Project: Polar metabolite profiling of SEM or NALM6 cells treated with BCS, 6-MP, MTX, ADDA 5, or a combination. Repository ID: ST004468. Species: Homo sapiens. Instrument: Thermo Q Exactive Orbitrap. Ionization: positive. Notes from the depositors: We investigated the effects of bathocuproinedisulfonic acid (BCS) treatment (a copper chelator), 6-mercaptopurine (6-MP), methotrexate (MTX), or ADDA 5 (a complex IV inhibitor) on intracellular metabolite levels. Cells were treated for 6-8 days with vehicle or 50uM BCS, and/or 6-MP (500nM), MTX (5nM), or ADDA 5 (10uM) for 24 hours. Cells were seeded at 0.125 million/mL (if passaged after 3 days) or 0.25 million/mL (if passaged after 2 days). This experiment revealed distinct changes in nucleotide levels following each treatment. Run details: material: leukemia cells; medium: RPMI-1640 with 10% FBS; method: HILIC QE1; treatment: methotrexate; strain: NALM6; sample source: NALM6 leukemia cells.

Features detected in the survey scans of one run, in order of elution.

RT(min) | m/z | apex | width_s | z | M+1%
13.21 | 124.083 | 2.8e5 | 21 | - | -
13.21 | 125.092 | 6.4e4 | 16 | - | -
13.21 | 382.061 | 4.6e4 | 15 | - | -
13.23 | 329.061 | 1.3e5 | 47 | - | -
13.23 | 621.151 | 1.0e5 | 38 | - | -
13.23 | 151.050 | 5.9e4 | 165 | - | -
13.23 | 154.990 | 5.6e4 | 26 | - | -
13.23 | 369.054 | 4.8e4 | 11 | - | -
13.23 | 371.171 | 4.6e4 | 11 | - | -
13.23 | 184.133 | 4.5e4 | 34 | - | -
13.23 | 206.066 | 4.2e4 | 18 | - | -
13.26 | 85.039 | 2.1e5 | 13 | - | -
13.26 | 76.039 | 1.8e5 | 10 | - | -
13.26 | 224.055 | 4.0e4 | 8 | - | -
13.26 | 189.179 | 3.9e4 | 18 | - | -
13.26 | 182.009 | 3.8e4 | 18 | - | -
13.29 | 347.072 | 2.7e5 | 15 | - | -
13.29 | 142.948 | 3.9e4 | 16 | - | -
13.29 | 399.346 | 3.9e4 | 28 | - | -
13.32 | 615.032 | 1.3e5 | 26 | - | -
13.34 | 155.106 | 4.0e4 | 25 | - | -
13.40 | 124.124 | 1.0e5 | 49 | - | -
13.40 | 126.093 | 7.7e4 | 91 | - | -
13.40 | 292.150 | 4.8e4 | 26 | - | -
13.42 | 714.809 | 1.8e5 | 10 | - | -
13.42 | 714.558 | 1.6e5 | 28 | - | -
13.42 | 536.007 | 7.5e4 | 15 | - | -
13.42 | 421.334 | 6.1e4 | 91 | - | -
13.42 | 198.112 | 4.6e4 | 8 | - | -
13.42 | 118.090 | 4.3e4 | 33 | - | -
13.42 | 135.055 | 4.2e4 | 31 | - | -
13.42 | 165.029 | 4.1e4 | 26 | - | -
13.45 | 714.976 | 1.4e5 | 13 | - | -
13.45 | 595.243 | 5.7e4 | 126 | - | -
13.45 | 448.232 | 4.9e4 | 28 | - | -
13.45 | 396.162 | 4.3e4 | 21 | - | -
13.48 | 72.068 | 2.1e5 | 24 | - | -
13.48 | 111.066 | 9.2e4 | 49 | - | -
13.48 | 99.055 | 6.3e4 | 96 | - | -
13.48 | 314.196 | 5.4e4 | 10 | - | -
13.51 | 286.055 | 6.5e5 | 11 | 1 | 11
13.51 | 114.066 | 2.5e5 | 28 | - | -
13.51 | 166.049 | 1.6e5 | 21 | - | -
13.51 | 222.039 | 1.2e5 | 13 | - | -
13.51 | 322.096 | 1.2e5 | 13 | - | -
13.51 | 322.060 | 1.1e5 | 11 | - | -
13.51 | 138.018 | 9.9e4 | 10 | - | -
13.51 | 714.893 | 9.5e4 | 26 | - | -
13.51 | 709.790 | 7.4e4 | 16 | - | -
13.51 | 268.045 | 6.4e4 | 10 | - | -
13.51 | 322.051 | 6.2e4 | 8 | - | -
13.51 | 180.029 | 5.3e4 | 15 | - | -
13.51 | 381.049 | 4.8e4 | 18 | - | -
13.51 | 540.949 | 4.6e4 | 13 | - | -
13.51 | 261.067 | 4.2e4 | 11 | - | -
13.51 | 227.175 | 4.1e4 | 41 | - | -
13.53 | 194.044 | 8.7e5 | 11 | 1 | 10
13.53 | 212.055 | 6.3e5 | 11 | 1 | 12
13.53 | 366.040 | 5.4e5 | 18 | 1 | 13
13.53 | 258.060 | 5.3e5 | 11 | 1 | 14
13.53 | 246.181 | 5.3e5 | 21 | 1 | 13
13.53 | 130.086 | 3.5e5 | 21 | - | -
13.53 | 380.129 | 2.6e5 | 11 | - | -
13.53 | 240.050 | 2.2e5 | 11 | - | -
13.53 | 363.055 | 1.6e5 | 20 | - | -
13.53 | 714.642 | 1.5e5 | 15 | - | -
13.53 | 687.110 | 1.5e5 | 11 | - | -
13.53 | 176.034 | 1.2e5 | 11 | - | -
13.53 | 476.196 | 1.2e5 | 13 | - | -
13.53 | 441.134 | 1.1e5 | 11 | - | -
13.53 | 555.146 | 8.5e4 | 13 | - | -
13.53 | 422.035 | 8.1e4 | 11 | - | -
13.53 | 681.100 | 7.8e4 | 10 | - | -
13.53 | 382.014 | 7.6e4 | 18 | - | -
13.53 | 468.181 | 7.4e4 | 8 | - | -
13.53 | 136.100 | 7.2e4 | 24 | - | -
13.53 | 73.902 | 6.9e4 | 8 | - | -
13.53 | 73.901 | 5.2e4 | 6 | - | -
13.53 | 709.090 | 4.8e4 | 8 | - | -
13.53 | 242.065 | 4.2e4 | 20 | - | -
13.56 | 714.725 | 1.6e5 | 16 | - | -
13.56 | 388.022 | 1.5e5 | 20 | - | -
13.56 | 385.072 | 9.8e4 | 15 | - | -
13.56 | 735.984 | 6.9e4 | 28 | - | -
13.56 | 336.023 | 6.6e4 | 23 | - | -
13.56 | 403.047 | 6.1e4 | 26 | - | -
13.56 | 174.039 | 5.7e4 | 21 | - | -
13.56 | 226.159 | 5.4e4 | 216 | - | -
13.56 | 407.054 | 4.9e4 | 8 | - | -
13.56 | 163.075 | 4.3e4 | 20 | - | -
13.56 | 177.087 | 4.0e4 | 16 | - | -
13.59 | 154.123 | 1.1e5 | 26 | - | -
13.59 | 204.106 | 6.3e4 | 46 | - | -
13.59 | 244.088 | 4.8e4 | 18 | - | -
13.61 | 75.055 | 9.0e5 | 147 | - | -
13.61 | 714.474 | 1.3e5 | 21 | - | -
13.61 | 90.094 | 6.8e4 | 20 | - | -
13.61 | 96.081 | 4.7e4 | 25 | - | -
13.61 | 88.021 | 4.7e4 | 21 | - | -
13.61 | 205.060 | 4.2e4 | 106 | - | -
13.64 | 734.981 | 1.9e5 | 28 | - | -
13.64 | 266.113 | 1.1e5 | 54 | - | -
13.64 | 779.609 | 8.8e4 | 23 | - | -
13.64 | 185.184 | 4.4e4 | 70 | - | -
13.64 | 736.978 | 4.3e4 | 11 | - | -
13.64 | 198.017 | 4.0e4 | 34 | - | -
13.64 | 150.018 | 4.0e4 | 16 | - | -
13.67 | 203.102 | 6.3e5 | 56 | - | -
13.67 | 76.039 | 2.3e5 | 44 | - | -
13.67 | 449.337 | 1.2e5 | 250 | - | -
13.67 | 779.790 | 1.1e5 | 24 | - | -
13.67 | 124.050 | 8.0e4 | 64 | - | -
13.67 | 84.081 | 4.6e4 | 23 | - | -
13.67 | 179.045 | 4.5e4 | 16 | - | -
13.67 | 118.082 | 4.5e4 | 41 | - | -
13.67 | 140.107 | 4.3e4 | 31 | - | -
13.67 | 122.060 | 4.1e4 | 42 | - | -
13.67 | 241.154 | 3.8e4 | 13 | - | -
13.70 | 270.148 | 1.6e5 | 165 | - | -
13.70 | 242.174 | 5.3e4 | 29 | - | -
13.70 | 98.096 | 4.7e4 | 16 | - | -
13.72 | 248.123 | 6.6e4 | 113 | - | -
13.72 | 165.066 | 6.2e4 | 41 | - | -
13.72 | 474.085 | 4.5e4 | 11 | - | -
13.72 | 189.179 | 3.9e4 | 15 | - | -
13.75 | 114.066 | 2.3e5 | 16 | - | -
13.75 | 72.068 | 1.7e5 | 13 | - | -
13.75 | 140.070 | 4.9e4 | 18 | - | -
13.75 | 176.081 | 4.4e4 | 70 | - | -
13.78 | 557.993 | 1.4e5 | 21 | - | -
13.78 | 366.066 | 1.4e5 | 25 | - | -
13.78 | 268.103 | 6.7e4 | 67 | - | -
13.80 | 709.790 | 7.7e4 | 20 | - | -
13.80 | 251.123 | 7.5e4 | 44 | - | -
13.80 | 484.253 | 6.1e4 | 77 | - | -
13.80 | 349.039 | 6.1e4 | 34 | - | -
13.80 | 128.107 | 5.2e4 | 18 | - | -
13.80 | 471.269 | 4.7e4 | 16 | - | -
13.80 | 179.060 | 4.5e4 | 15 | - | -
13.80 | 154.086 | 4.4e4 | 18 | - | -
13.80 | 135.055 | 4.4e4 | 16 | - | -
13.80 | 118.090 | 4.3e4 | 13 | - | -
13.80 | 128.143 | 4.1e4 | 20 | - | -
13.89 | 580.955 | 8.3e4 | 16 | - | -
13.89 | 558.986 | 5.6e4 | 11 | - | -
13.89 | 130.159 | 5.4e4 | 11 | - | -
13.89 | 452.103 | 5.4e4 | 10 | - | -
13.89 | 417.040 | 4.5e4 | 13 | - | -
13.89 | 403.118 | 4.5e4 | 13 | - | -
13.89 | 376.005 | 4.0e4 | 38 | - | -
13.89 | 175.148 | 3.9e4 | 13 | - | -
13.91 | 124.095 | 8.4e4 | 60 | - | -
13.91 | 175.108 | 7.8e4 | 20 | - | -
13.91 | 371.021 | 7.6e4 | 16 | - | -
13.91 | 315.174 | 4.8e4 | 116 | - | -
13.91 | 428.021 | 4.7e4 | 29 | - | -
13.91 | 132.065 | 4.6e4 | 105 | - | -
13.91 | 136.075 | 4.4e4 | 65 | - | -
14.00 | 125.084 | 3.6e5 | 15 | - | -
14.00 | 175.109 | 2.5e5 | 25 | - | -
14.00 | 185.118 | 9.6e4 | 10 | - | -
14.00 | 124.096 | 6.6e4 | 18 | - | -
14.00 | 97.076 | 4.1e4 | 16 | - | -
14.00 | 143.045 | 4.0e4 | 21 | - | -
14.02 | 175.125 | 1.5e5 | 11 | - | -
14.02 | 399.346 | 4.3e4 | 20 | - | -
14.02 | 244.154 | 3.9e4 | 16 | - | -
14.02 | 82.014 | 3.7e4 | 21 | - | -
14.05 | 158.092 | 6.9e5 | 28 | - | -
14.05 | 130.097 | 2.3e5 | 23 | - | -
14.05 | 207.109 | 1.4e5 | 26 | - | -
14.05 | 219.108 | 1.1e5 | 18 | - | -
14.05 | 157.108 | 7.8e4 | 25 | - | -
14.05 | 114.102 | 4.1e4 | 10 | - | -
14.08 | 176.116 | 6.5e5 | 31 | 1 | 7
14.08 | 100.063 | 4.5e5 | 13 | - | -
14.08 | 188.175 | 4.4e5 | 129 | - | -
14.08 | 175.111 | 3.8e5 | 21 | - | -
14.08 | 175.112 | 3.3e5 | 28 | - | -
14.08 | 197.100 | 3.3e5 | 25 | - | -
14.08 | 185.118 | 1.1e5 | 15 | - | -
14.08 | 253.096 | 9.0e4 | 33 | - | -
14.08 | 175.104 | 8.9e4 | 20 | - | -
14.08 | 409.072 | 5.6e4 | 23 | - | -
14.08 | 149.082 | 5.5e4 | 20 | - | -
14.08 | 301.089 | 4.5e4 | 82 | - | -
14.08 | 218.113 | 4.3e4 | 28 | - | -
14.10 | 117.113 | 7.8e4 | 134 | - | -
14.10 | 98.096 | 4.8e4 | 15 | - | -
14.16 | 119.085 | 2.0e5 | 13 | - | -
14.16 | 70.065 | 1.1e5 | 33 | - | -
14.16 | 709.933 | 8.7e4 | 38 | - | -
14.16 | 112.087 | 5.8e4 | 80 | - | -
14.16 | 270.242 | 4.1e4 | 11 | - | -
14.16 | 151.021 | 3.8e4 | 13 | - | -
14.19 | 184.123 | 5.9e5 | 28 | - | -
14.19 | 175.127 | 3.0e5 | 16 | - | -
14.19 | 184.130 | 2.4e5 | 28 | - | -
14.19 | 167.103 | 1.9e5 | 26 | - | -
14.19 | 138.105 | 1.7e5 | 29 | - | -
14.19 | 219.082 | 1.4e5 | 23 | - | -
14.19 | 175.129 | 1.1e5 | 28 | - | -
14.19 | 175.180 | 9.8e4 | 43 | - | -
14.19 | 122.084 | 8.7e4 | 21 | - | -
14.19 | 175.132 | 7.6e4 | 23 | - | -
14.19 | 229.091 | 5.5e4 | 20 | - | -
14.19 | 485.219 | 5.4e4 | 52 | - | -
14.19 | 252.105 | 5.0e4 | 43 | - | -
14.19 | 206.055 | 4.4e4 | 129 | - | -
14.19 | 75.075 | 3.7e4 | 15 | - | -
14.19 | 457.303 | 3.6e4 | 20 | - | -
14.21 | 244.129 | 7.9e4 | 74 | - | -
14.21 | 507.259 | 6.3e4 | 49 | - | -
14.21 | 165.066 | 6.0e4 | 70 | - | -
14.21 | 215.223 | 5.2e4 | 25 | - | -
14.21 | 352.168 | 4.6e4 | 23 | - | -
14.21 | 710.219 | 4.2e4 | 13 | - | -
14.21 | 328.175 | 3.8e4 | 15 | - | -
14.21 | 329.112 | 3.6e4 | 15 | - | -
14.24 | 145.170 | 4.9e4 | 44 | - | -
14.24 | 135.055 | 3.6e4 | 16 | - | -
14.27 | 428.036 | 9.7e4 | 16 | - | -
14.27 | 173.092 | 8.7e4 | 57 | - | -
14.27 | 330.336 | 5.7e4 | 57 | - | -
14.27 | 471.269 | 5.3e4 | 41 | - | -
14.27 | 461.972 | 4.5e4 | 16 | - | -
14.27 | 154.097 | 4.4e4 | 16 | - | -
14.27 | 124.021 | 4.2e4 | 43 | - | -
14.27 | 255.100 | 4.0e4 | 65 | - | -
14.29 | 175.112 | 2.4e5 | 15 | - | -
14.32 | 307.266 | 4.0e4 | 15 | - | -
14.35 | 72.044 | 4.8e4 | 118 | - | -
14.35 | 157.080 | 4.3e4 | 56 | - | -
14.35 | 198.017 | 4.2e4 | 13 | - | -
14.38 | 185.118 | 8.4e4 | 21 | - | -
14.38 | 157.060 | 4.5e4 | 108 | - | -
14.38 | 150.018 | 4.4e4 | 25 | - | -
14.38 | 397.202 | 4.4e4 | 54 | - | -
14.38 | 149.059 | 4.1e4 | 34 | - | -
14.38 | 100.039 | 4.1e4 | 10 | - | -
14.38 | 115.086 | 3.9e4 | 36 | - | -
14.38 | 371.171 | 3.7e4 | 10 | - | -
14.38 | 166.013 | 3.6e4 | 23 | - | -
14.40 | 142.948 | 5.3e4 | 93 | - | -
14.40 | 179.045 | 5.3e4 | 28 | - | -
14.40 | 249.107 | 5.2e4 | 36 | - | -
14.40 | 100.075 | 5.0e4 | 59 | - | -
14.40 | 143.045 | 4.4e4 | 92 | - | -
14.40 | 189.087 | 3.8e4 | 11 | - | -
14.43 | 518.088 | 5.3e4 | 16 | - | -
14.46 | 297.959 | 4.3e4 | 13 | - | -
14.46 | 130.159 | 4.1e4 | 43 | - | -
14.46 | 237.169 | 3.7e4 | 15 | - | -
14.49 | 96.044 | 5.0e4 | 159 | - | -
14.49 | 208.045 | 5.0e4 | 28 | - | -
14.49 | 239.012 | 4.7e4 | 95 | - | -
14.49 | 288.195 | 3.8e4 | 36 | - | -
14.51 | 119.085 | 2.5e5 | 43 | - | -
14.51 | 128.107 | 5.1e4 | 120 | - | -
14.51 | 428.021 | 4.7e4 | 20 | - | -
14.51 | 123.091 | 4.7e4 | 152 | - | -
14.51 | 219.174 | 4.3e4 | 21 | - | -
14.51 | 378.968 | 4.3e4 | 128 | - | -
14.51 | 118.122 | 4.0e4 | 38 | - | -
14.51 | 166.086 | 3.8e4 | 7 | - | -
14.54 | 143.081 | 1.1e5 | 108 | - | -
14.54 | 566.016 | 5.0e4 | 20 | - | -
14.54 | 216.195 | 3.7e4 | 44 | - | -
14.54 | 140.107 | 3.6e4 | 34 | - | -
14.57 | 98.096 | 4.7e4 | 61 | - | -
14.57 | 113.034 | 4.4e4 | 43 | - | -
14.57 | 270.242 | 3.6e4 | 20 | - | -
14.60 | 710.220 | 7.3e4 | 18 | - | -
14.62 | 135.055 | 4.9e4 | 41 | - | -
14.68 | 76.039 | 1.9e5 | 10 | - | -
14.68 | 114.066 | 1.7e5 | 8 | - | -
14.68 | 214.143 | 4.0e4 | 21 | - | -
14.68 | 221.076 | 3.7e4 | 23 | - | -
14.68 | 213.123 | 3.6e4 | 16 | - | -
14.70 | 159.076 | 1.4e5 | 44 | - | -
14.70 | 174.997 | 4.3e4 | 23 | - | -
14.70 | 309.128 | 3.9e4 | 33 | - | -
14.70 | 103.086 | 3.8e4 | 15 | - | -
14.73 | 245.194 | 4.5e4 | 44 | - | -
14.73 | 301.089 | 3.9e4 | 23 | - | -
14.73 | 118.050 | 3.7e4 | 13 | - | -
14.79 | 121.028 | 4.8e4 | 106 | - | -
14.84 | 157.170 | 9.3e4 | 106 | - | -
14.84 | 164.930 | 4.3e4 | 69 | - | -
14.84 | 100.039 | 4.2e4 | 21 | - | -
14.84 | 230.065 | 4.1e4 | 61 | - | -
14.84 | 215.223 | 3.9e4 | 26 | - | -
14.84 | 215.139 | 3.7e4 | 18 | - | -
14.87 | 124.093 | 7.2e4 | 28 | - | -
14.87 | 250.177 | 4.6e4 | 51 | - | -
14.87 | 403.118 | 4.4e4 | 11 | - | -
14.87 | 154.122 | 4.4e4 | 31 | - | -
14.87 | 172.096 | 3.6e4 | 16 | - | -
14.90 | 202.118 | 1.3e5 | 61 | - | -
14.90 | 180.109 | 5.4e4 | 41 | - | -
14.90 | 145.170 | 3.8e4 | 20 | - | -
14.92 | 89.107 | 1.5e5 | 54 | - | -
14.92 | 179.092 | 5.9e4 | 16 | - | -
14.92 | 96.081 | 4.8e4 | 56 | - | -
14.92 | 185.184 | 4.6e4 | 18 | - | -
14.92 | 229.129 | 3.9e4 | 21 | - | -
14.92 | 204.050 | 3.8e4 | 16 | - | -
14.95 | 165.067 | 5.2e4 | 67 | - | -
14.95 | 178.071 | 3.8e4 | 7 | - | -
14.98 | 734.981 | 8.9e4 | 25 | - | -
14.98 | 219.174 | 5.2e4 | 8 | - | -
14.98 | 508.002 | 4.2e4 | 43 | - | -
14.98 | 104.107 | 4.0e4 | 20 | - | -
14.98 | 295.211 | 3.7e4 | 10 | - | -
15.01 | 168.029 | 4.9e4 | 38 | - | -
15.01 | 485.219 | 4.2e4 | 70 | - | -
15.01 | 158.081 | 4.1e4 | 80 | - | -
15.01 | 122.006 | 4.0e4 | 21 | - | -
15.01 | 351.937 | 3.8e4 | 28 | - | -
15.03 | 409.072 | 7.0e5 | 18 | 1 | 14
15.03 | 327.139 | 2.4e5 | 47 | 1 | 14
15.03 | 206.113 | 8.4e4 | 44 | - | -
15.03 | 436.009 | 7.2e4 | 18 | - | -
15.06 | 114.066 | 1.8e5 | 26 | - | -
15.06 | 111.066 | 5.3e4 | 11 | - | -
15.09 | 99.079 | 7.9e5 | 36 | - | -
15.09 | 414.026 | 1.7e5 | 18 | - | -
15.09 | 473.264 | 4.0e4 | 31 | - | -
15.09 | 399.250 | 3.8e4 | 28 | - | -
15.09 | 145.170 | 3.8e4 | 59 | - | -
15.11 | 354.336 | 3.7e4 | 20 | - | -
15.14 | 709.933 | 5.9e4 | 36 | - | -
15.14 | 221.113 | 4.1e4 | 28 | - | -
15.14 | 180.109 | 3.6e4 | 15 | - | -
15.17 | 85.076 | 6.7e4 | 38 | - | -
15.17 | 149.059 | 4.1e4 | 47 | - | -
15.17 | 176.081 | 3.7e4 | 43 | - | -
15.20 | 119.085 | 2.2e5 | 33 | - | -
15.20 | 153.090 | 4.3e4 | 100 | - | -
15.20 | 364.022 | 3.7e4 | 15 | - | -
15.22 | 456.937 | 3.4e5 | 23 | 1 | 21
15.22 | 431.004 | 6.0e4 | 15 | - | -
15.22 | 424.965 | 6.0e4 | 20 | - | -
15.22 | 118.122 | 4.2e4 | 62 | - | -
15.25 | 543.269 | 3.7e4 | 16 | - | -
15.28 | 179.092 | 3.7e4 | 29 | - | -
15.30 | 430.000 | 3.7e5 | 20 | - | -
15.30 | 450.930 | 7.6e4 | 16 | - | -
15.30 | 462.361 | 4.3e4 | 20 | - | -
15.30 | 868.903 | 4.2e4 | 10 | - | -
15.30 | 113.034 | 3.6e4 | 13 | - | -
15.33 | 434.956 | 1.3e5 | 16 | - | -
15.33 | 472.912 | 5.2e4 | 24 | - | -
15.33 | 214.143 | 3.8e4 | 39 | - | -
15.36 | 478.919 | 5.4e4 | 24 | - | -
15.36 | 231.097 | 4.3e4 | 57 | - | -
15.39 | 190.034 | 4.1e4 | 33 | - | -
15.39 | 219.174 | 4.0e4 | 54 | - | -
15.39 | 208.169 | 3.6e4 | 24 | - | -
15.41 | 244.088 | 4.7e4 | 97 | - | -
15.41 | 118.090 | 4.6e4 | 34 | - | -
15.41 | 164.034 | 4.0e4 | 11 | - | -
15.41 | 396.162 | 3.9e4 | 20 | - | -
15.41 | 261.120 | 3.8e4 | 13 | - | -
15.41 | 209.153 | 3.7e4 | 44 | - | -
15.44 | 165.067 | 5.7e4 | 59 | - | -
15.44 | 230.065 | 4.2e4 | 16 | - | -
15.44 | 249.108 | 4.1e4 | 31 | - | -
15.55 | 116.045 | 8.8e4 | 41 | - | -
15.55 | 88.021 | 5.4e4 | 136 | - | -
15.55 | 473.263 | 4.2e4 | 7 | - | -
15.55 | 508.002 | 3.8e4 | 16 | - | -
15.58 | 749.992 | 1.3e5 | 25 | 1 | 38
15.60 | 124.093 | 4.6e4 | 46 | - | -
15.66 | 165.068 | 5.0e4 | 33 | - | -
15.66 | 225.196 | 4.1e4 | 41 | - | -
15.66 | 244.088 | 3.7e4 | 30 | - | -
15.74 | 145.108 | 4.5e4 | 41 | - | -
15.74 | 104.107 | 4.1e4 | 28 | - | -
15.74 | 112.087 | 4.1e4 | 21 | - | -
15.77 | 192.076 | 3.7e4 | 15 | - | -
15.80 | 374.362 | 4.1e4 | 8 | - | -
15.80 | 244.932 | 4.0e4 | 16 | - | -
15.82 | 207.097 | 2.4e5 | 41 | - | -
15.82 | 166.086 | 4.8e4 | 80 | - | -
15.82 | 376.005 | 4.4e4 | 97 | - | -
15.82 | 830.968 | 4.2e4 | 15 | - | -
15.82 | 113.034 | 4.0e4 | 11 | - | -
15.82 | 215.139 | 3.9e4 | 18 | - | -
15.82 | 329.113 | 3.8e4 | 13 | - | -
15.82 | 208.169 | 3.7e4 | 11 | - | -
15.85 | 243.206 | 3.6e4 | 13 | - | -
15.91 | 124.082 | 1.1e5 | 26 | - | -
15.91 | 189.087 | 1.1e5 | 49 | - | -
15.91 | 209.153 | 3.6e4 | 23 | - | -
15.93 | 178.071 | 3.6e4 | 15 | - | -
15.96 | 798.997 | 7.6e5 | 31 | - | -
15.96 | 800.995 | 1.8e5 | 28 | 1 | 30
15.96 | 803.953 | 1.2e5 | 31 | - | -
15.96 | 98.096 | 4.6e4 | 44 | - | -
